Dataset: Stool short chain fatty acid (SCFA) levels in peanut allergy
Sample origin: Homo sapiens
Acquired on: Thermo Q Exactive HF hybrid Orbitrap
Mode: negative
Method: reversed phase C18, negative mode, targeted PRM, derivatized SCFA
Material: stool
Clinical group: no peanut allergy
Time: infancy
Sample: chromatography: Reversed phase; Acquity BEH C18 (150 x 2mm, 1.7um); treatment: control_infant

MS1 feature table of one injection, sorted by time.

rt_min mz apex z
8.63 481.0420 1.2e4 -
8.63 380.2379 8.1e3 -
8.63 483.0391 7.5e3 -
8.63 322.9775 7.5e3 -
8.63 184.8951 7.3e3 -
8.63 301.0320 5.8e3 -
8.64 485.0836 2.7e4 1
8.64 489.0317 1.8e4 -
8.64 471.1388 9.7e3 -
8.64 297.0371 9.7e3 -
8.64 389.1367 9.3e3 -
8.64 487.0315 6.8e3 -
8.64 426.0767 6.6e3 -
8.64 155.9307 6.5e3 -
8.64 342.0080 6.4e3 -
8.64 231.0089 6.0e3 -
8.64 226.9004 5.8e3 -
8.65 424.0804 1.8e4 -
8.65 495.0343 1.4e4 -
8.65 228.9086 1.3e4 -
8.65 235.8634 1.2e4 -
8.65 355.0038 8.7e3 -
8.65 195.0020 6.3e3 -
8.65 209.9202 9.3e3 -
8.65 471.0676 6.9e3 -
8.65 491.0271 6.6e3 -
8.65 265.0309 6.3e3 -
8.66 218.9886 1.4e4 -
8.66 487.9923 1.1e4 -
8.66 494.0262 1.0e4 -
8.66 200.9192 7.1e3 -
8.66 255.0064 6.1e3 -
8.66 252.9941 6.0e3 -
8.66 269.0258 5.6e3 -
8.66 377.0447 5.5e3 -
8.66 236.7590 1.0e4 -
8.66 187.9414 9.7e3 -
8.66 445.0323 9.4e3 -
8.66 241.1324 7.5e3 -
8.66 247.0201 6.8e3 -
8.66 235.0035 6.7e3 -
8.66 479.0032 6.2e3 -
8.66 193.9318 9.6e3 -
8.66 387.9718 8.6e3 -
8.66 275.9064 6.6e3 -
8.66 249.0193 5.8e3 -
8.67 180.9888 1.1e4 -
8.67 369.0196 8.5e3 -
8.67 177.0399 6.3e3 -
8.67 185.0063 6.0e3 -
8.67 187.0971 1.6e4 -
8.67 180.8126 9.0e3 -
8.67 286.9126 7.8e3 -
8.67 195.0023 7.2e3 -
8.67 255.0099 5.7e3 -
8.68 223.9183 7.8e3 -
8.68 361.0134 7.1e3 -
8.68 196.8850 7.1e3 -
8.68 168.0296 6.6e3 -
8.68 304.9177 8.6e3 -
8.68 207.8777 6.0e3 -
8.68 160.9147 5.7e3 -
8.69 256.8899 1.2e4 -
8.69 387.2451 1.1e4 -
8.69 324.0174 7.5e3 -
8.69 343.9066 6.5e3 -
8.69 227.9668 7.0e3 -
8.70 254.8924 1.4e4 -
8.70 170.9860 8.7e3 -
8.70 268.9860 2.0e4 -
8.70 235.9903 1.5e4 -
8.70 321.9041 6.3e3 -
8.70 152.9776 6.0e3 -
8.71 198.0929 1.2e4 -
8.71 171.0657 7.7e3 -
8.71 192.8901 7.1e3 -
8.71 314.8745 5.6e3 -
8.71 207.9842 5.6e3 -
8.71 333.9386 9.6e3 -
8.71 253.1085 7.8e3 -
8.71 190.9469 6.7e3 -
8.71 207.0248 6.5e3 -
8.71 208.0726 6.3e3 -
8.71 305.9182 5.6e3 -
8.72 221.8424 8.1e3 -
8.72 253.8609 7.3e3 -
8.72 387.0104 6.3e3 -
8.72 189.8886 6.1e3 -
8.72 362.9416 7.1e3 -
8.72 260.9970 6.0e3 -
8.72 355.0039 6.0e3 -
8.72 272.9809 5.7e3 -
8.73 267.9091 9.6e3 -
8.73 218.9633 6.4e3 -
8.73 427.0416 6.4e3 -
8.73 207.8779 5.7e3 -
8.73 310.9967 7.8e3 -
8.74 209.9210 1.2e4 -
8.74 154.8977 6.3e3 -
8.74 164.9963 5.9e3 -
